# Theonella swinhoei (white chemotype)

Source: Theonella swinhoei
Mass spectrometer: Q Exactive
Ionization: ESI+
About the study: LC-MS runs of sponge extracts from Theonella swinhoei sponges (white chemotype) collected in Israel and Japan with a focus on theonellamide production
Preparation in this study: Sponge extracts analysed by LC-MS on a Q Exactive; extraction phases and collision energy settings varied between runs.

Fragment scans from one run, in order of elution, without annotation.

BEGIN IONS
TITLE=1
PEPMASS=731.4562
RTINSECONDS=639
102.0677 11
113.0597 3
117.0912 6
124.0806 7
131.0702 8
133.0857 100
134.0889 9
146.0936 6
155.0985 10
164.1039 4
168.1065 2
175.0962 5
177.1117 41
178.1150 3
199.1248 7
221.1378 9
283.1738 3
END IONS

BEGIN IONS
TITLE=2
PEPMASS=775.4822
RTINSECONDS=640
113.0596 4
117.0911 5
124.0805 8
131.0701 10
133.0857 100
134.0891 8
146.0933 4
155.0986 11
164.1040 6
168.1065 3
175.0963 5
177.1118 43
178.1147 4
199.1249 8
219.1224 2
221.1377 12
283.1735 3
END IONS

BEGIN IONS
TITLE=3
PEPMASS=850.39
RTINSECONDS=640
434.2382 4
530.2677 3
548.2819 3
814.4243 3
815.4192 2
831.4453 100
832.4483 57
833.4449 23
834.4425 4
841.3864 8
841.8874 7
842.3900 4
848.4095 3
END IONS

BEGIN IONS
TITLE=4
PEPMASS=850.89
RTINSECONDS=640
229.1545 2
434.2387 4
530.2725 4
548.2809 3
814.4198 3
815.4257 2
831.4452 100
832.4479 64
833.4441 27
834.4449 7
841.3842 10
841.8875 9
842.3865 8
842.8846 5
848.9075 3
END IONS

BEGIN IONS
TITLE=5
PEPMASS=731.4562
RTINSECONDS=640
102.0677 9
113.0600 3
117.0910 6
124.0805 8
131.0700 8
133.0857 100
134.0890 6
146.0933 6
155.0988 10
164.1042 4
168.1064 2
175.0961 5
177.1117 39
178.1152 3
199.1248 7
221.1377 9
283.1738 3
END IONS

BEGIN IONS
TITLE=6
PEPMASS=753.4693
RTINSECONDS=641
113.0596 4
117.0908 7
124.0805 9
131.0700 8
133.0857 100
134.0892 6
146.0934 7
155.0986 11
161.1172 2
164.1040 4
168.1065 3
175.0961 6
177.1117 40
178.1149 3
199.1246 9
219.1232 3
221.1376 11
283.1745 2
END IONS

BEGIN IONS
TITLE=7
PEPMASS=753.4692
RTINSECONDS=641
113.0597 4
117.0910 7
124.0805 9
131.0701 9
133.0857 100
134.0890 6
146.0935 5
155.0986 11
164.1040 4
175.0959 5
177.1117 37
178.1153 3
199.1247 8
219.1222 2
221.1379 9
283.1746 3
END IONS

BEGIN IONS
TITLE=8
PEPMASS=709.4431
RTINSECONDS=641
102.0677 13
113.0597 3
117.0909 6
124.0805 8
131.0700 9
133.0857 100
134.0892 6
146.0931 5
155.0986 9
164.1039 5
175.0959 6
177.1117 42
178.1150 3
199.1246 7
221.1380 11
283.1747 3
END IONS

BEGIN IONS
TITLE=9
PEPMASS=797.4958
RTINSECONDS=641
113.0596 4
117.0911 7
124.0806 6
131.0702 9
133.0857 100
134.0889 6
146.0932 4
155.0988 11
164.1037 4
168.1064 4
175.0960 7
177.1118 42
178.1151 4
199.1245 8
221.1380 11
283.1746 4
END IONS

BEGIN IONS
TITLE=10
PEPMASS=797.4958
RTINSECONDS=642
113.0597 4
117.0911 6
124.0806 9
131.0701 9
133.0857 100
134.0891 7
146.0937 6
155.0985 9
164.1041 3
168.1069 2
175.0962 8
177.1118 46
178.1150 4
199.1250 9
219.1228 2
221.1378 11
239.1484 2
283.1735 4
END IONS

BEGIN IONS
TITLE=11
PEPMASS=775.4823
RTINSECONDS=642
113.0598 4
117.0911 7
124.0806 7
131.0702 9
133.0857 100
134.0891 8
146.0935 5
155.0985 11
157.0858 2
164.1040 6
168.1069 3
175.0961 8
177.1118 44
178.1154 3
199.1248 8
221.1379 12
283.1743 4
END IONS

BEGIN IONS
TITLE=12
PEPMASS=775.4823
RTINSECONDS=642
113.0600 4
117.0909 6
124.0807 8
131.0702 9
133.0857 100
134.0892 7
146.0936 6
155.0986 13
164.1039 4
175.0965 7
177.1118 45
178.1152 4
199.1248 9
221.1377 12
283.1744 4
END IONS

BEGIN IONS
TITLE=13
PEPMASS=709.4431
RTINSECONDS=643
102.0677 13
117.0909 5
124.0805 6
131.0704 8
133.0857 100
134.0891 6
146.0931 5
155.0988 9
168.1065 2
175.0958 7
177.1117 41
178.1150 3
199.1250 6
221.1374 8
283.1736 5
END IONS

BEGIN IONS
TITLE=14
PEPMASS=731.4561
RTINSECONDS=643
102.0677 8
113.0598 2
117.0912 6
124.0806 6
131.0702 9
133.0857 100
134.0889 6
146.0934 7
155.0986 11
164.1042 5
175.0958 6
177.1118 41
178.1149 3
199.1249 8
221.1375 8
239.1487 2
283.1740 3
END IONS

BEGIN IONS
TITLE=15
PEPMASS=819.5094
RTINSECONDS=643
133.0858 6
177.1120 3
434.2384 6
435.2439 3
530.2719 5
531.2734 3
548.2805 3
549.2836 2
772.4076 2
773.4091 2
800.4047 5
801.4083 3
817.4296 100
END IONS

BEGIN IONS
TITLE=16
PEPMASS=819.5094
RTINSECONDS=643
133.0857 100
155.0984 13
177.1117 45
434.2378 26
435.2419 36
480.2622 13
504.2624 15
530.2739 13
531.2744 39
532.2746 14
548.2808 13
549.2851 28
646.3351 19
674.3369 16
773.4105 30
774.4070 12
801.4062 53
802.4130 28
803.4141 13
END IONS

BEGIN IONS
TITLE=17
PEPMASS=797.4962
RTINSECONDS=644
113.0596 4
117.0910 7
124.0803 8
131.0701 8
133.0856 100
134.0890 9
146.0933 5
155.0985 13
164.1038 4
168.1062 2
175.0957 5
177.1116 44
178.1152 3
199.1247 9
219.1224 2
221.1374 12
283.1745 5
END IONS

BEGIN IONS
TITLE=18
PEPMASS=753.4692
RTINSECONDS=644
113.0596 3
117.0911 7
124.0806 7
131.0699 7
133.0857 100
134.0892 5
146.0932 5
155.0986 10
164.1044 4
175.0961 5
177.1118 38
178.1149 3
199.1245 6
221.1376 9
283.1747 3
END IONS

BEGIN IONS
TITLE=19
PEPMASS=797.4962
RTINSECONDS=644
113.0596 5
117.0909 6
124.0803 6
131.0699 9
133.0857 100
134.0889 5
146.0933 6
155.0986 11
164.1039 4
175.0961 6
177.1118 47
178.1154 4
199.1243 7
221.1378 12
283.1738 4
END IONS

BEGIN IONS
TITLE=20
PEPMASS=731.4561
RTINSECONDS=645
102.0677 7
113.0596 4
117.0911 7
124.0806 3
131.0700 11
133.0857 100
134.0892 8
155.0986 7
164.1041 3
175.0961 8
177.1117 43
178.1152 3
199.1247 11
221.1389 11
283.1748 3
470.2777 2
END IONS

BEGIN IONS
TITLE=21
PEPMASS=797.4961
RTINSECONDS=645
113.0596 2
117.0908 6
124.0804 5
131.0700 7
133.0857 100
134.0889 6
146.0935 5
155.0986 10
164.1042 3
175.0963 7
177.1119 42
178.1146 2
199.1254 8
221.1378 12
END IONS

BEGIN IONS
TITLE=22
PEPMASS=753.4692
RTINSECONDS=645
113.0600 4
117.0911 6
124.0804 11
131.0700 11
133.0857 100
134.0892 9
146.0934 6
155.0985 10
164.1039 5
168.1063 3
175.0960 7
177.1119 41
178.1152 3
199.1250 4
221.1378 11
END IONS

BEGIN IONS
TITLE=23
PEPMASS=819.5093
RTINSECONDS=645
117.0910 5
124.0804 5
127.0978 3
131.0697 11
133.0857 100
134.0890 5
146.0935 5
155.0984 12
175.0960 3
177.1117 45
178.1144 4
199.1245 5
219.1223 3
221.1375 10
270.1547 9
434.2385 9
435.2426 17
436.2448 4
480.2618 3
503.2632 3
504.2616 5
530.2670 4
531.2730 18
532.2767 4
548.2835 4
549.2821 12
550.2892 3
616.6007 3
646.3396 11
674.3314 3
706.0151 3
773.4116 6
774.4127 11
801.4089 10
802.4122 15
803.4159 10
END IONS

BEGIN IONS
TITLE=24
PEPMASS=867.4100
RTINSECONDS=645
284.1707 3
434.2390 3
788.3314 10
789.3354 4
815.4127 3
833.3757 3
833.8792 4
835.3781 3
847.4522 17
848.3936 50
848.8954 50
849.3995 100
849.8918 14
850.4030 45
850.9026 3
851.4045 16
856.4028 9
856.9030 13
857.3940 40
857.8945 32
858.3947 29
858.8902 13
859.3953 6
859.8926 5
865.4416 25
865.9062 6
867.4138 65
END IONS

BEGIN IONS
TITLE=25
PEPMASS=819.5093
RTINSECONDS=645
113.0596 3
117.0908 3
124.0802 6
131.0699 8
133.0857 100
134.0888 8
146.0939 5
155.0986 9
164.1038 3
168.1067 3
175.0958 8
177.1118 42
178.1152 6
199.1246 7
221.1382 10
435.2428 7
436.2450 3
530.2698 2
531.2750 6
532.2773 6
550.2862 3
675.3327 3
744.3875 3
774.4124 3
801.4206 6
802.4109 15
803.4181 9
END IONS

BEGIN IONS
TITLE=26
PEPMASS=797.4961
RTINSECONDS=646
113.0595 5
117.0907 6
124.0804 6
131.0701 8
133.0857 100
134.0891 7
146.0935 5
155.0987 10
168.1068 2
175.0963 7
177.1116 41
199.1244 12
221.1377 16
283.1729 3
308.2581 3
END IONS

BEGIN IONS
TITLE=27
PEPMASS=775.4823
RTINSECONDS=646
117.0909 6
124.0800 9
131.0701 8
133.0857 100
134.0890 9
146.0935 6
155.0986 12
164.1042 5
168.1071 2
175.0964 6
177.1118 53
178.1150 3
199.1252 12
221.1370 11
283.1743 2
END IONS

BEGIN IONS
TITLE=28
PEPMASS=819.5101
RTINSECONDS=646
124.0805 10
131.0700 10
133.0858 100
155.0985 12
177.1119 46
221.1377 11
434.2410 28
435.2416 33
480.2652 10
504.2638 14
530.2703 15
531.2739 35
548.2830 11
549.2810 20
646.3363 14
674.3323 12
773.4160 20
800.4167 12
801.4064 42
802.4122 22
END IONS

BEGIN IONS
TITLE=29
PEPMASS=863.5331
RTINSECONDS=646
124.0805 3
131.0701 3
133.0857 36
134.0888 2
146.0936 4
155.0988 4
175.0960 3
177.1117 18
199.1247 2
221.1383 4
284.1708 3
448.2541 3
562.2964 2
717.3792 2
736.3710 2
819.4443 11
820.4505 7
828.4358 3
829.4321 3
833.3788 2
841.3842 4
841.8845 5
845.4613 100
846.4650 55
846.8934 2
847.4517 30
855.4020 39
855.9033 37
856.4019 23
856.9050 7
861.4503 3
END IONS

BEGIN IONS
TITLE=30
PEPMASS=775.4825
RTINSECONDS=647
117.0909 6
124.0803 10
131.0700 7
133.0858 100
134.0889 6
146.0930 2
155.0988 10
175.0960 3
177.1119 45
178.1152 2
199.1248 4
221.1389 10
283.1754 3
761.5065 2
END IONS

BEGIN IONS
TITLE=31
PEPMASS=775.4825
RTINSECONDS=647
117.0910 4
124.0806 11
131.0700 10
133.0858 100
134.0891 4
146.0934 5
155.0989 13
164.1038 3
175.0962 5
177.1118 54
178.1150 4
199.1245 6
221.1376 10
239.1480 2
246.1403 2
283.1759 3
318.0994 2
341.2555 2
355.9423 2
413.1919 2
454.3223 3
569.4580 3
END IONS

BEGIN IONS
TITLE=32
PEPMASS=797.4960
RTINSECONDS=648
113.0595 2
117.0910 7
124.0805 6
131.0699 8
133.0857 100
134.0890 6
146.0934 5
155.0984 8
164.1039 5
175.0963 8
177.1118 43
178.1151 5
199.1245 8
221.1378 12
283.1743 2
END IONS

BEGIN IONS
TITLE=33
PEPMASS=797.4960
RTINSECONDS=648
117.0910 6
124.0804 8
131.0699 9
133.0858 100
134.0892 6
146.0932 5
155.0987 10
164.1036 2
168.1067 2
175.0960 6
177.1117 42
199.1249 10
221.1381 12
283.1746 2
308.2563 3
END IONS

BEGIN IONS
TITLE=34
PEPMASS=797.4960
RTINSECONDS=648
113.0596 3
117.0909 8
124.0803 7
131.0699 9
133.0857 100
134.0889 3
146.0934 3
155.0986 10
164.1040 2
175.0962 7
177.1117 47
178.1148 2
199.1251 10
221.1371 13
283.1739 7
308.2582 4
END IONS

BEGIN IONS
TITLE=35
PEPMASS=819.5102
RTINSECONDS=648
124.0802 5
127.0973 5
131.0698 5
133.0857 100
134.0889 5
155.0990 5
177.1117 43
199.1247 5
221.1375 7
270.1557 5
434.2388 18
435.2419 36
436.2437 6
480.2614 6
503.2621 6
504.2616 12
530.2706 11
531.2721 28
548.2864 7
549.2841 17
646.3340 15
647.3402 6
674.3292 7
744.3936 5
773.4039 23
774.4102 13
780.8365 5
800.4160 5
801.4134 35
802.4137 19
803.4291 12
END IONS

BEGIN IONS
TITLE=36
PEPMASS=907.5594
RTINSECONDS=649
131.0699 10
133.0857 100
134.0890 8
146.0936 3
155.0984 7
164.1040 3
175.0964 8
177.1118 44
178.1150 2
199.1249 6
221.1376 11
283.1739 3
801.0024 2
815.4185 2
816.4229 2
END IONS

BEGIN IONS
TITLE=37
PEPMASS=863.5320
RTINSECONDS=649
124.0802 4
127.0975 4
131.0698 3
133.0857 39
134.0889 3
177.1115 17
199.1245 4
221.1375 3
256.1758 3
284.1705 7
448.2538 4
544.2845 3
562.2961 4
717.3787 4
736.3719 4
815.4142 4
819.4481 13
820.4490 13
821.4434 4
828.4344 3
829.4360 4
830.4258 3
841.8843 3
845.4613 100
846.4639 77
847.4537 46
848.3918 45
848.8959 40
849.3986 31
855.4012 58
855.9027 57
856.4023 38
856.9009 22
857.3962 38
857.8967 26
858.3894 10
END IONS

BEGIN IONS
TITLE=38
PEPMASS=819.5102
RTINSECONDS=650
133.0858 5
177.1116 2
434.2390 6
435.2414 3
530.2712 3
548.2839 2
773.4064 2
800.4070 3
801.4054 3
817.4299 100
END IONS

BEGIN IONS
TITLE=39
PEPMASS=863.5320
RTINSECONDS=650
124.0804 2
131.0698 2
133.0858 32
155.0988 4
175.0962 2
177.1120 11
199.1246 3
221.1374 3
284.1706 3
448.2553 2
562.3000 3
717.3794 2
736.3692 3
819.4457 13
820.4473 6
821.4500 2
828.4387 3
841.8940 2
845.4617 100
846.4648 52
847.4567 22
855.4018 38
855.9023 39
856.4017 23
856.8972 6
END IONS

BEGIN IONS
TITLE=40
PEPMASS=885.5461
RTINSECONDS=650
124.0806 14
131.0702 11
133.0857 100
134.0890 8
146.0934 10
155.0988 8
164.1038 6
168.1070 3
175.0961 10
177.1118 54
178.1154 2
199.1249 12
221.1370 14
283.1751 3
788.3262 3
804.3259 35
805.3339 20
806.3273 74
807.3322 28
842.4464 3
865.4305 10
866.4341 22
867.4300 3
868.4157 3
877.4205 3
878.4145 3
883.4346 3
END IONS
